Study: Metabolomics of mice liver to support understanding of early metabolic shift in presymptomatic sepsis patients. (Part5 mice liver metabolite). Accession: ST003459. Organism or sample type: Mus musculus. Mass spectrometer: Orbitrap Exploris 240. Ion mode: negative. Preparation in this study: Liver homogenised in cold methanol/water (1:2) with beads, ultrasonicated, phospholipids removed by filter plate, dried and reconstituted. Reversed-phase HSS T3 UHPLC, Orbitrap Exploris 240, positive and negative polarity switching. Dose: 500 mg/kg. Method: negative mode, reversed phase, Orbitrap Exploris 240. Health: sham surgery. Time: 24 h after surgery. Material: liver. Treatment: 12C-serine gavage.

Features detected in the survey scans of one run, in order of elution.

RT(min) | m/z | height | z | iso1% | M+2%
8.82 | 609.251 | 1.9e5 | - | - | -
8.82 | 527.275 | 1.8e5 | 1 | 43 | -
8.82 | 496.285 | 1.8e5 | - | - | -
8.82 | 620.223 | 1.8e5 | 1 | 38 | -
8.82 | 560.183 | 1.7e5 | - | - | -
8.82 | 703.166 | 1.7e5 | - | - | -
8.82 | 188.942 | 1.7e5 | 1 | 18 | -
8.82 | 565.239 | 1.6e5 | 1 | 43 | -
8.82 | 647.206 | 1.3e5 | 1 | 42 | -
8.82 | 543.256 | 1.2e5 | - | - | -
8.82 | 390.907 | 1.2e5 | - | - | -
8.82 | 687.193 | 9.4e4 | - | - | -
8.82 | 313.165 | 8.9e4 | - | - | -
8.82 | 935.512 | 8.6e4 | - | - | -
8.82 | 569.306 | 8.0e4 | - | - | -
8.82 | 683.256 | 7.9e4 | - | - | -
8.82 | 611.155 | 7.8e4 | - | - | -
8.82 | 795.136 | 7.3e4 | - | - | -
8.82 | 572.148 | 7.0e4 | - | - | -
8.82 | 555.196 | 6.2e4 | - | - | -
8.82 | 353.200 | 6.1e4 | - | - | -
8.82 | 655.166 | 6.0e4 | - | - | -
8.82 | 669.162 | 5.9e4 | - | - | -
8.82 | 574.225 | 5.7e4 | - | - | -
8.82 | 641.192 | 5.6e4 | - | - | -
8.82 | 187.098 | 5.1e4 | - | - | -
8.83 | 110.976 | 1.1e5 | - | - | -
8.83 | 455.188 | 1.1e5 | - | - | -
8.83 | 793.136 | 1.0e5 | - | - | -
8.83 | 692.204 | 9.8e4 | - | - | -
8.83 | 615.194 | 5.8e4 | - | - | -
8.83 | 745.226 | 5.7e4 | - | - | -
8.83 | 100.953 | 4.5e4 | - | - | -
8.84 | 548.196 | 2.9e5 | 1 | 47 | -
8.84 | 384.161 | 1.9e5 | - | - | -
8.84 | 393.250 | 1.0e5 | - | - | -
8.84 | 92.920 | 9.7e4 | - | - | -
8.84 | 573.218 | 6.1e4 | - | - | -
8.84 | 380.922 | 4.9e4 | - | - | -
8.85 | 436.132 | 1.7e5 | - | - | -
8.85 | 446.162 | 1.3e5 | - | - | -
8.85 | 445.149 | 1.3e5 | - | - | -
8.86 | 377.162 | 1.1e5 | - | - | -
8.86 | 394.152 | 1.1e5 | - | - | -
8.86 | 472.109 | 6.8e4 | - | - | -
8.89 | 308.864 | 5.0e4 | - | - | -
8.90 | 462.878 | 8.5e4 | - | - | -
8.90 | 151.884 | 6.4e4 | - | - | -
8.90 | 754.741 | 5.4e4 | - | - | -
8.92 | 219.951 | 9.2e4 | - | - | -
8.93 | 230.843 | 1.1e5 | - | - | -
8.94 | 544.998 | 1.3e5 | 1 | 42 | -
8.94 | 530.025 | 9.2e4 | - | - | -
8.94 | 223.901 | 8.3e4 | - | - | -
8.94 | 518.041 | 4.9e4 | - | - | -
8.95 | 600.007 | 7.1e4 | - | - | -
8.95 | 219.845 | 4.8e4 | - | - | -
8.96 | 379.156 | 2.7e5 | 1 | 20 | -
8.96 | 457.099 | 1.2e5 | - | - | -
8.96 | 525.087 | 1.1e5 | - | - | -
8.96 | 661.062 | 6.4e4 | - | - | -
8.97 | 133.907 | 1.4e5 | - | - | -
8.97 | 396.146 | 1.2e5 | - | - | -
8.97 | 447.144 | 1.2e5 | - | - | -
8.97 | 593.074 | 7.1e4 | - | - | -
8.97 | 190.934 | 5.7e4 | - | - | -
8.97 | 204.018 | 4.9e4 | - | - | -
8.99 | 191.860 | 4.8e4 | - | - | -
9.00 | 102.934 | 8.2e4 | - | - | -
9.00 | 515.131 | 4.8e4 | - | - | -
9.01 | 554.720 | 7.3e4 | - | - | -
9.03 | 266.896 | 4.6e4 | - | - | -
9.04 | 529.803 | 2.8e5 | - | - | -
9.04 | 223.902 | 1.2e5 | - | - | -
9.04 | 515.823 | 1.1e5 | - | - | -
9.05 | 400.069 | 5.6e4 | - | - | -
9.06 | 408.101 | 2.0e5 | - | - | -
9.06 | 418.130 | 1.3e5 | 1 | 24 | -
9.06 | 219.951 | 1.0e5 | - | - | -
9.06 | 398.072 | 9.2e4 | - | - | -
9.06 | 410.098 | 7.2e4 | - | - | -
9.06 | 489.175 | 6.0e4 | - | - | -
9.06 | 431.107 | 5.6e4 | - | - | -
9.06 | 438.178 | 5.0e4 | - | - | -
9.06 | 610.810 | 4.7e4 | - | - | -
9.07 | 128.878 | 1.5e5 | - | - | -
9.07 | 421.188 | 6.1e4 | - | - | -
9.08 | 495.115 | 2.2e5 | 1 | 28 | 44
9.08 | 482.138 | 1.2e5 | - | - | -
9.08 | 102.934 | 6.7e4 | - | - | -
9.08 | 550.125 | 6.0e4 | - | - | -
9.08 | 480.140 | 5.7e4 | - | - | -
9.08 | 434.137 | 5.5e4 | - | - | -
9.08 | 476.104 | 5.3e4 | - | - | -
9.08 | 510.083 | 5.3e4 | - | - | -
9.08 | 593.099 | 5.2e4 | - | - | -
9.09 | 459.139 | 2.2e5 | 1 | 26 | -
9.09 | 514.148 | 1.4e5 | - | - | -
9.09 | 455.188 | 6.4e4 | - | - | -
9.09 | 383.221 | 6.3e4 | - | - | -
9.09 | 738.022 | 6.2e4 | - | - | -
9.09 | 417.207 | 5.5e4 | - | - | -
9.09 | 498.105 | 5.3e4 | - | - | -
9.09 | 444.166 | 5.0e4 | - | - | -
9.11 | 224.909 | 4.7e4 | - | - | -
9.13 | 212.911 | 2.8e5 | - | - | -
9.13 | 183.856 | 2.2e5 | - | - | -
9.13 | 515.823 | 1.6e5 | - | - | -
9.14 | 443.332 | 1.6e5 | 1 | 36 | -
9.14 | 532.220 | 1.0e5 | - | - | -
9.15 | 542.249 | 9.2e4 | - | - | -
9.15 | 522.193 | 4.5e4 | - | - | -
9.17 | 293.179 | 6.2e4 | - | - | -
9.18 | 557.202 | 1.4e5 | - | - | -
9.18 | 91.912 | 1.2e5 | - | - | -
9.18 | 567.157 | 7.1e4 | - | - | -
9.18 | 324.835 | 5.7e4 | - | - | -
9.18 | 199.887 | 4.9e4 | - | - | -
9.19 | 489.214 | 2.0e5 | 1 | 24 | -
9.19 | 506.204 | 1.4e5 | - | - | -
9.19 | 635.145 | 5.7e4 | - | - | -
9.20 | 349.867 | 5.3e4 | - | - | -
9.21 | 462.877 | 7.2e4 | - | - | -
9.21 | 406.122 | 5.9e4 | - | - | -
9.21 | 524.776 | 4.6e4 | - | - | -
9.21 | 416.150 | 4.5e4 | - | - | -
9.22 | 530.792 | 5.8e4 | - | - | -
9.22 | 175.961 | 4.7e4 | - | - | -
9.24 | 112.988 | 5.2e4 | - | - | -
9.24 | 738.767 | 5.0e4 | - | - | -
9.24 | 197.902 | 4.5e4 | - | - | -
9.26 | 520.162 | 8.4e4 | - | - | -
9.26 | 622.707 | 5.9e4 | - | - | -
9.26 | 476.088 | 4.9e4 | - | - | -
9.26 | 393.894 | 4.8e4 | - | - | -
9.27 | 408.101 | 3.6e5 | 1 | 22 | 34
9.27 | 373.204 | 1.7e5 | - | - | -
9.27 | 421.078 | 1.6e5 | - | - | -
9.27 | 709.991 | 1.5e5 | 1 | 37 | -
9.27 | 418.130 | 1.2e5 | - | - | -
9.27 | 699.962 | 1.1e5 | - | - | -
9.27 | 510.133 | 9.9e4 | - | - | -
9.27 | 431.107 | 8.0e4 | - | - | -
9.27 | 423.075 | 4.9e4 | - | - | -
9.28 | 480.103 | 1.1e5 | - | - | -
9.28 | 470.074 | 5.5e4 | - | - | -
9.28 | 490.132 | 4.8e4 | - | - | -
9.29 | 529.803 | 3.5e5 | - | - | -
9.29 | 116.928 | 2.8e5 | - | - | -
9.29 | 99.926 | 2.6e5 | - | - | -
9.29 | 98.939 | 2.5e5 | - | - | -
9.29 | 183.856 | 2.2e5 | - | - | -
9.29 | 145.924 | 2.1e5 | - | - | -
9.29 | 212.911 | 1.8e5 | - | - | -
9.29 | 134.895 | 1.8e5 | - | - | -
9.29 | 515.823 | 1.5e5 | - | - | -
9.29 | 102.933 | 1.5e5 | - | - | -
9.29 | 241.914 | 1.2e5 | - | - | -
9.29 | 83.931 | 9.4e4 | - | - | -
9.29 | 147.947 | 7.8e4 | - | - | -
9.29 | 527.808 | 7.7e4 | - | - | -
9.29 | 597.790 | 5.8e4 | - | - | -
9.29 | 127.942 | 5.7e4 | - | - | -
9.29 | 132.923 | 5.6e4 | - | - | -
9.29 | 556.817 | 5.5e4 | - | - | -
9.29 | 174.951 | 5.3e4 | - | - | -
9.30 | 619.289 | 1.1e5 | - | - | -
9.31 | 371.291 | 7.7e4 | - | - | -
9.31 | 102.934 | 7.0e4 | - | - | -
9.31 | 508.874 | 6.1e4 | - | - | -
9.32 | 250.145 | 8.9e4 | - | - | -
9.37 | 462.878 | 9.0e4 | - | - | -
9.37 | 598.854 | 5.6e4 | - | - | -
9.38 | 102.933 | 8.9e4 | - | - | -
9.40 | 619.767 | 4.6e4 | - | - | -
9.42 | 529.306 | 3.0e5 | 1 | 24 | -
9.42 | 361.167 | 9.1e4 | - | - | -
9.42 | 544.269 | 7.8e4 | - | - | -
9.42 | 378.157 | 6.1e4 | - | - | -
9.42 | 155.897 | 4.7e4 | - | - | -
9.43 | 502.224 | 8.0e4 | - | - | -
9.44 | 482.166 | 2.3e5 | 1 | 20 | 55
9.44 | 223.901 | 1.3e5 | - | - | -
9.44 | 471.115 | 1.1e5 | - | - | -
9.45 | 393.172 | 2.9e5 | 1 | 28 | -
9.45 | 492.195 | 1.6e5 | 1 | 33 | 36
9.45 | 505.173 | 8.0e4 | - | - | -
9.45 | 607.090 | 6.6e4 | - | - | -
9.45 | 515.201 | 5.6e4 | - | - | -
9.45 | 309.857 | 5.2e4 | - | - | -
9.45 | 212.921 | 5.0e4 | - | - | -
9.46 | 461.159 | 1.2e5 | - | - | -
9.46 | 410.162 | 1.0e5 | - | - | -
9.46 | 539.102 | 8.4e4 | - | - | -
9.46 | 529.147 | 6.3e4 | - | - | -
9.46 | 675.078 | 5.9e4 | - | - | -
9.48 | 666.060 | 6.2e4 | 1 | 62 | -
9.48 | 349.903 | 5.5e4 | - | - | -
9.48 | 474.781 | 4.8e4 | - | - | -
9.49 | 573.332 | 2.3e5 | 1 | 35 | -
